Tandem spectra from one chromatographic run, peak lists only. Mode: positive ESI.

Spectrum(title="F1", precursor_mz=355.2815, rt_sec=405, peak_list=[(77.005, 27), (90.972, 38), (93.068, 64), (122.982, 26), (135.884, 31), (157.090, 33), (170.065, 28), (177.136, 50), (195.969, 29), (259.110, 37), (290.981, 36), (313.094, 40), (313.310, 42), (320.171, 36), (326.029, 42), (331.301, 153), (332.311, 42), (335.194, 43), (338.346, 29), (339.343, 40), (350.319, 31), (355.281, 1000)])

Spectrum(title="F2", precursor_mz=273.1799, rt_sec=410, peak_list=[(93.069, 98), (104.075, 85), (156.006, 102), (157.125, 62), (158.006, 89), (162.105, 72), (175.157, 115), (212.203, 79), (230.190, 56), (230.217, 131), (231.210, 138), (232.935, 95), (235.209, 62), (249.226, 89), (255.237, 56), (256.052, 108), (262.030, 59), (268.139, 75), (270.710, 69), (273.181, 1000)])

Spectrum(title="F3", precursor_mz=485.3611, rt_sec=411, peak_list=[(96.079, 48), (124.939, 32), (124.999, 34), (127.902, 29), (155.014, 43), (183.024, 32), (184.077, 80), (251.048, 29), (300.259, 32), (309.214, 29), (313.282, 80), (314.279, 53), (341.307, 47), (361.679, 38), (379.243, 31), (409.033, 38), (440.200, 40), (463.071, 53), (464.321, 56), (482.262, 75), (482.353, 107), (485.359, 1000)])

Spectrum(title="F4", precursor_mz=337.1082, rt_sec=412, peak_list=[(148.086, 55), (157.050, 81), (185.990, 91), (197.015, 52), (217.004, 81), (231.036, 78), (239.019, 84), (307.214, 65), (316.201, 91), (320.177, 81), (321.027, 68), (335.152, 68), (335.201, 65), (335.328, 71), (337.108, 1000)])

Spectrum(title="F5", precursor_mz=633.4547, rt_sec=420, peak_list=[(131.051, 39), (142.016, 55), (162.988, 41), (276.154, 39), (281.219, 60), (283.039, 49), (284.262, 45), (297.118, 60), (299.194, 39), (301.144, 68), (342.311, 51), (353.257, 43), (361.206, 41), (389.297, 58), (426.811, 64), (467.361, 39), (494.497, 60), (511.283, 43), (571.288, 45), (572.450, 57), (622.032, 62), (633.455, 1000)])

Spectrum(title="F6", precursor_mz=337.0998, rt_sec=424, peak_list=[(80.946, 500), (97.107, 1000), (129.064, 476), (140.071, 452), (215.996, 714), (253.187, 524), (293.868, 738), (313.975, 381), (317.236, 643), (329.219, 452), (335.299, 595)])

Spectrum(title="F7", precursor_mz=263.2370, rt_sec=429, peak_list=[(81.071, 91), (83.049, 108), (83.088, 94), (94.081, 111), (95.082, 154), (97.100, 85), (100.122, 77), (101.096, 54), (109.091, 54), (109.106, 60), (123.120, 111), (125.132, 54), (141.126, 54), (149.119, 54), (149.139, 94), (161.128, 97), (175.147, 63), (177.163, 66), (235.246, 60), (245.224, 66), (247.237, 100), (263.240, 1000)])

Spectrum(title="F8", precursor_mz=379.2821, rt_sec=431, peak_list=[(94.033, 85), (95.085, 48), (197.094, 70), (206.025, 73), (302.993, 51), (304.230, 94), (305.159, 41), (332.716, 51), (337.204, 150), (338.178, 46), (359.197, 68), (362.357, 68), (363.319, 61), (369.207, 53), (377.078, 63), (377.154, 77), (377.322, 61), (379.286, 1000)])

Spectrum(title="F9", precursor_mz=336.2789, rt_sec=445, peak_list=[(80.948, 404), (141.028, 447), (148.984, 468), (157.011, 553), (187.124, 532), (199.171, 659), (205.140, 574), (212.874, 723), (221.140, 681), (223.144, 745), (224.152, 659), (239.112, 340), (247.161, 511), (275.166, 426), (289.211, 404), (334.142, 362), (334.230, 383), (334.761, 702), (336.282, 1000)])

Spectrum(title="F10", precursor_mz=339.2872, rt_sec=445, peak_list=[(85.098, 24), (95.086, 27), (96.087, 23), (111.119, 21), (115.074, 22), (135.123, 30), (139.151, 38), (157.125, 51), (167.149, 38), (221.230, 23), (237.223, 24), (307.175, 36), (323.143, 20), (324.287, 22), (331.217, 28), (332.219, 31), (337.051, 25), (337.104, 341), (337.179, 20), (337.241, 20), (337.274, 67), (339.286, 1000)])

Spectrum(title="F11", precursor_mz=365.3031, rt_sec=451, peak_list=[(99.079, 15), (125.000, 14), (162.094, 22), (171.144, 16), (241.034, 15), (264.269, 16), (306.224, 13), (330.056, 13), (331.682, 23), (347.247, 15), (363.286, 300), (365.301, 1000)])

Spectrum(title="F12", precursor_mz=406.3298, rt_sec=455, peak_list=[(83.084, 69), (123.073, 81), (149.010, 67), (150.983, 46), (184.077, 65), (184.141, 67), (190.978, 42), (199.007, 51), (264.272, 62), (281.110, 44), (321.219, 69), (335.217, 44), (337.102, 62), (339.220, 83), (340.232, 46), (357.231, 58), (360.328, 125), (361.326, 67), (363.192, 58), (404.318, 62), (406.329, 1000)])

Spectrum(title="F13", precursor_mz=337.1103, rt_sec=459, peak_list=[(83.087, 576), (101.061, 910), (123.043, 576), (152.997, 910), (181.030, 727), (185.013, 546), (203.023, 1000), (212.023, 849), (213.037, 758), (225.117, 606), (235.170, 546), (271.097, 667), (280.188, 546), (319.125, 667), (320.169, 697), (321.318, 727), (334.074, 576)])

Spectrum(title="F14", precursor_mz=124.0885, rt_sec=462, peak_list=[(84.935, 34), (95.082, 34), (124.086, 1000)])

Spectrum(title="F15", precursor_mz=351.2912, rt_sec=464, peak_list=[(80.944, 75), (95.086, 78), (117.041, 88), (131.087, 71), (135.113, 85), (151.146, 68), (163.148, 81), (167.142, 54), (184.075, 98), (195.168, 75), (212.055, 54), (221.185, 61), (287.968, 61), (293.270, 68), (349.188, 139), (349.362, 68), (351.291, 1000)])

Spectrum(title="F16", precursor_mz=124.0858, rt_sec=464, peak_list=[(116.967, 50), (124.087, 1000)])

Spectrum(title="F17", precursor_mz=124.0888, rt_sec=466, peak_list=[(80.048, 45), (124.087, 1000)])

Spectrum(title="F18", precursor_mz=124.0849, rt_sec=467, peak_list=[(83.056, 38), (94.039, 43), (115.873, 59), (124.088, 1000)])

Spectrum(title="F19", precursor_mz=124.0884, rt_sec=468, peak_list=[(79.053, 48), (115.964, 79), (124.086, 1000)])

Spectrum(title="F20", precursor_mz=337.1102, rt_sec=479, peak_list=[(162.908, 100), (179.117, 59), (205.086, 94), (221.065, 47), (224.905, 88), (269.304, 88), (290.882, 50), (296.155, 126), (302.787, 62), (317.302, 65), (318.081, 59), (335.226, 50), (335.315, 59), (337.107, 1000)])

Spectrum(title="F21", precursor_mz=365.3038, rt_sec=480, peak_list=[(90.973, 103), (163.106, 72), (181.052, 97), (184.072, 69), (186.071, 47), (206.994, 61), (251.130, 56), (297.136, 56), (359.248, 50), (365.303, 1000)])

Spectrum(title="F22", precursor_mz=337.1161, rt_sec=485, peak_list=[(123.078, 473), (137.129, 382), (154.994, 636), (168.029, 345), (210.081, 528), (226.087, 364), (228.888, 345), (235.145, 327), (242.847, 327), (262.111, 309), (291.118, 327), (298.313, 364), (317.294, 963), (321.304, 691), (335.177, 528), (335.221, 1000)])

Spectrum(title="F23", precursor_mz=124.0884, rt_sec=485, peak_list=[(83.058, 27), (116.978, 44), (119.958, 22), (124.086, 1000)])

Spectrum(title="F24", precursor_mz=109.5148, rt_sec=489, peak_list=[(82.067, 126), (86.009, 175), (88.004, 140), (97.009, 1000), (98.011, 217), (106.013, 441), (107.080, 140)])

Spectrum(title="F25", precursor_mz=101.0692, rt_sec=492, peak_list=[(88.809, 82), (98.007, 158), (101.070, 1000)])

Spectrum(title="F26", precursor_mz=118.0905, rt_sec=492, peak_list=[(109.004, 1000)])

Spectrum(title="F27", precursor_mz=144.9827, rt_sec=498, peak_list=[(102.069, 58), (103.944, 46), (104.044, 65), (112.948, 41), (121.965, 1000), (121.989, 48), (131.961, 123), (133.961, 99), (144.981, 546)])

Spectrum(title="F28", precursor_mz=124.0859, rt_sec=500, peak_list=[(83.059, 60), (115.957, 51), (124.086, 1000)])

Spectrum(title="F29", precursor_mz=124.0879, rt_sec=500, peak_list=[(82.064, 19), (84.046, 21), (115.963, 18), (116.970, 12), (124.086, 1000)])

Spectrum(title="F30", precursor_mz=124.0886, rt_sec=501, peak_list=[(81.068, 12), (97.075, 15), (108.082, 15), (115.963, 10), (124.087, 1000)])

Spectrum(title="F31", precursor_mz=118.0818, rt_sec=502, peak_list=[(76.934, 1000), (105.947, 387)])

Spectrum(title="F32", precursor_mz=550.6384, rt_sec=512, peak_list=[(142.933, 64), (190.902, 59), (216.918, 54), (223.915, 69), (226.947, 82), (228.895, 61), (264.082, 97), (282.281, 100), (283.296, 74), (296.329, 107), (298.345, 115), (332.321, 59), (362.920, 51), (373.036, 54), (382.758, 113), (384.733, 54), (416.867, 51), (506.777, 69), (511.272, 51), (519.913, 84), (547.430, 56), (550.632, 1000)])

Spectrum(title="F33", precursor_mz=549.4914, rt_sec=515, peak_list=[(89.048, 651), (95.062, 488), (101.072, 744), (138.141, 697), (152.003, 582), (175.151, 558), (210.115, 790), (244.090, 628), (258.887, 442), (296.268, 1000), (296.323, 465), (308.809, 628), (311.127, 675), (378.386, 465), (386.757, 883), (449.413, 511), (464.715, 675), (473.520, 837), (505.009, 582), (546.330, 442), (546.544, 442), (547.808, 582)])

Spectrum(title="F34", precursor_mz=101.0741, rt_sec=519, peak_list=[(98.006, 199), (101.070, 1000)])

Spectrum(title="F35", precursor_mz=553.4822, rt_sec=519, peak_list=[(85.102, 51), (111.115, 58), (117.095, 49), (153.159, 49), (171.147, 49), (199.172, 66), (207.178, 80), (216.152, 59), (216.917, 52), (237.224, 56), (255.231, 91), (263.241, 61), (265.245, 49), (298.340, 77), (384.742, 110), (402.757, 49), (457.859, 66), (550.504, 59), (550.625, 1000), (551.356, 51), (551.560, 54), (551.629, 549)])

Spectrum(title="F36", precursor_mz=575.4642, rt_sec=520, peak_list=[(164.007, 71), (184.883, 86), (185.883, 47), (196.053, 55), (200.954, 104), (219.906, 67), (226.924, 51), (240.880, 47), (270.857, 51), (311.944, 76), (321.233, 131), (344.791, 80), (345.772, 51), (400.923, 71), (435.221, 47), (504.415, 73), (545.376, 51), (572.525, 49), (573.315, 80), (573.356, 63), (573.494, 165), (575.464, 1000)])

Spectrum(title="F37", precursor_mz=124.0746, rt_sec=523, peak_list=[(83.060, 1000), (92.947, 500), (115.968, 583)])

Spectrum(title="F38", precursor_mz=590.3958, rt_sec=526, peak_list=[(138.055, 82), (184.889, 193), (190.916, 87), (216.921, 85), (226.951, 175), (252.262, 77), (258.895, 69), (264.269, 283), (301.146, 71), (303.172, 74), (305.872, 74), (314.239, 101), (343.172, 143), (352.800, 98), (400.825, 71), (410.763, 82), (466.727, 79), (576.571, 307), (587.545, 1000), (588.400, 148), (588.552, 450), (590.402, 511)])

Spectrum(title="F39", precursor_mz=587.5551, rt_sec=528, peak_list=[(80.946, 102), (123.120, 57), (125.074, 65), (184.010, 57), (184.890, 179), (205.161, 65), (240.132, 131), (266.866, 62), (292.223, 74), (298.128, 60), (299.137, 112), (302.156, 119), (302.827, 62), (343.169, 60), (346.764, 67), (352.806, 72), (385.248, 77), (439.323, 60), (476.935, 77), (569.570, 62), (585.471, 288), (587.549, 1000)])

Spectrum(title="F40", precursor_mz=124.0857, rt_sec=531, peak_list=[(81.055, 11), (83.060, 56), (101.943, 15), (124.087, 1000)])

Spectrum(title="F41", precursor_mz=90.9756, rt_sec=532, peak_list=[(84.981, 1000), (89.000, 548)])

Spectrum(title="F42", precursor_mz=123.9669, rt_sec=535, peak_list=[(83.060, 1000), (116.971, 826)])

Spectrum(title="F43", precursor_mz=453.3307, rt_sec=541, peak_list=[(90.975, 56), (139.116, 56), (158.967, 102), (187.037, 539), (211.047, 58), (216.922, 166), (217.907, 60), (218.920, 79), (219.219, 48), (227.197, 62), (237.199, 48), (256.158, 56), (266.257, 48), (268.301, 54), (284.812, 158), (285.815, 58), (290.854, 52), (320.863, 77), (386.955, 75), (392.446, 56), (451.239, 48), (453.334, 1000)])

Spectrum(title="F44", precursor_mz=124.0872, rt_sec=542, peak_list=[(83.060, 21), (84.043, 40), (102.956, 13), (115.965, 13), (116.973, 10), (124.085, 1000)])

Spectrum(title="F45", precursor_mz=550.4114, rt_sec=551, peak_list=[(116.053, 257), (117.115, 277), (119.085, 545), (123.114, 297), (131.087, 574), (145.089, 455), (173.138, 327), (184.895, 485), (189.071, 366), (194.087, 257), (197.119, 307), (199.167, 396), (216.921, 594), (236.149, 356), (284.798, 297), (285.066, 317), (298.351, 416), (299.361, 277), (325.120, 396), (416.974, 337), (548.520, 643), (550.416, 1000)])

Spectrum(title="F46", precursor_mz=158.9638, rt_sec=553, peak_list=[(90.977, 1000)])

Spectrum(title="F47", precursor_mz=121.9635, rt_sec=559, peak_list=[(121.945, 238), (121.963, 1000), (122.083, 238)])

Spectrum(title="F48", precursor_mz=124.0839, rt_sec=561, peak_list=[(82.876, 7), (83.045, 9), (107.058, 8), (124.086, 1000)])

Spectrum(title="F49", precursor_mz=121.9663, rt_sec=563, peak_list=[(121.965, 1000), (122.068, 115)])

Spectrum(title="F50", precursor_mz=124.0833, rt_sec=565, peak_list=[(83.058, 14), (84.056, 15), (97.077, 8), (107.061, 19), (124.086, 1000)])

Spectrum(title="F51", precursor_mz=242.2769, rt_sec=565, peak_list=[(85.099, 1000), (107.947, 278), (133.973, 681), (161.135, 278), (165.042, 458), (172.982, 417), (174.030, 292), (187.111, 250), (190.871, 417), (223.131, 278), (226.130, 264), (238.877, 236)])

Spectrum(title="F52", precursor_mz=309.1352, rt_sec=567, peak_list=[(106.950, 862), (111.088, 931), (194.141, 586), (205.125, 552), (239.873, 552), (263.959, 828), (293.305, 621), (306.328, 1000), (307.187, 621)])

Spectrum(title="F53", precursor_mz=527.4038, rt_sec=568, peak_list=[(112.091, 109), (123.108, 96), (135.115, 228), (146.913, 102), (164.920, 195), (190.903, 106), (236.240, 79), (238.247, 122), (239.251, 79), (245.152, 231), (250.254, 726), (251.263, 165), (257.966, 109), (264.266, 116), (274.057, 99), (327.230, 531), (328.240, 99), (460.464, 99), (506.496, 112), (524.310, 99), (525.336, 89), (527.400, 1000)])

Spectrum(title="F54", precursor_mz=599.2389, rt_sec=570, peak_list=[(90.977, 332), (140.116, 102), (146.910, 301), (162.906, 133), (164.924, 102), (184.889, 434), (200.094, 146), (216.945, 106), (226.959, 106), (230.893, 230), (231.895, 217), (232.913, 1000), (270.125, 155), (313.293, 155), (529.421, 106), (533.254, 150), (549.263, 350), (557.030, 208), (558.019, 106), (590.109, 111), (597.360, 115), (599.248, 575)])

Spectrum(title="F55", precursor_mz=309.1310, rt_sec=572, peak_list=[(138.902, 78), (140.976, 61), (152.116, 104), (186.136, 69), (198.109, 61), (200.095, 90), (208.057, 64), (221.019, 46), (221.115, 46), (222.122, 66), (223.095, 87), (230.015, 87), (241.040, 92), (256.216, 66), (266.947, 58), (307.093, 66), (307.145, 55), (309.130, 1000)])

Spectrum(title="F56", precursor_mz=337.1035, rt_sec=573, peak_list=[(90.975, 39), (158.961, 63), (166.207, 53), (169.025, 45), (200.950, 45), (202.973, 37), (203.106, 39), (218.930, 86), (278.147, 55), (335.222, 47), (335.306, 47), (337.106, 1000)])

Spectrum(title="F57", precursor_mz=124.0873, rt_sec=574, peak_list=[(123.048, 13), (123.090, 113), (123.963, 54), (124.086, 1000), (124.113, 8)])

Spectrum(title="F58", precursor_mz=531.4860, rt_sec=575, peak_list=[(90.977, 118), (91.051, 25), (120.966, 29), (158.962, 126), (190.996, 30), (204.970, 22), (216.916, 24), (226.950, 515), (227.958, 35), (245.240, 23), (263.947, 23), (274.989, 23), (294.921, 23), (326.882, 31), (333.909, 23), (362.936, 33), (370.810, 30), (420.783, 22), (444.901, 30), (464.945, 24), (509.320, 34), (531.487, 1000)])

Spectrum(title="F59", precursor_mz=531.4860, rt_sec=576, peak_list=[(90.976, 201), (158.963, 204), (226.901, 26), (226.951, 640), (227.954, 33), (280.243, 28), (321.166, 28), (362.928, 49), (394.939, 29), (435.884, 29), (531.489, 1000)])

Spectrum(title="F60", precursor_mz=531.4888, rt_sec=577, peak_list=[(90.975, 224), (147.138, 46), (158.965, 177), (159.964, 38), (184.889, 38), (190.052, 48), (191.015, 42), (199.145, 39), (226.917, 79), (226.952, 718), (228.905, 48), (254.891, 38), (277.033, 41), (298.980, 48), (318.800, 39), (324.885, 34), (346.137, 53), (358.175, 39), (362.943, 36), (462.060, 35), (463.032, 36), (531.486, 1000)])

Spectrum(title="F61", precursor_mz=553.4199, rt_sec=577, peak_list=[(90.977, 58), (216.920, 55), (273.181, 138), (298.348, 125), (325.210, 99), (550.551, 65), (550.629, 1000), (551.631, 371), (553.423, 471)])

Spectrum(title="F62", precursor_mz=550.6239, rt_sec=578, peak_list=[(80.950, 40), (90.975, 67), (158.967, 51), (187.029, 30), (216.922, 30), (218.118, 49), (226.952, 84), (247.138, 30), (253.876, 32), (273.178, 113), (296.334, 56), (298.352, 91), (316.846, 43), (325.212, 48), (366.110, 38), (482.953, 37), (486.365, 34), (505.029, 37), (548.420, 30), (548.487, 33), (548.606, 49), (550.630, 1000)])

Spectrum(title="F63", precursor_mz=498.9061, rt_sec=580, peak_list=[(90.973, 170), (101.069, 54), (135.005, 47), (156.946, 47), (158.958, 315), (162.991, 67), (184.888, 116), (218.909, 76), (226.920, 111), (226.954, 1000), (294.905, 49), (294.943, 64), (296.103, 67), (314.912, 52), (328.029, 64), (362.923, 167), (363.940, 57), (383.216, 89), (431.072, 52), (440.204, 59), (496.327, 106), (497.214, 84)])

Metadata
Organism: Homo sapiens
Acquired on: impact
Method: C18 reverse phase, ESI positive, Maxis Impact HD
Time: day 0
Clinical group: healthy
Extract: ethanol-water (9:1)
Material: feces
Data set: Malawi Legume Study
Accession: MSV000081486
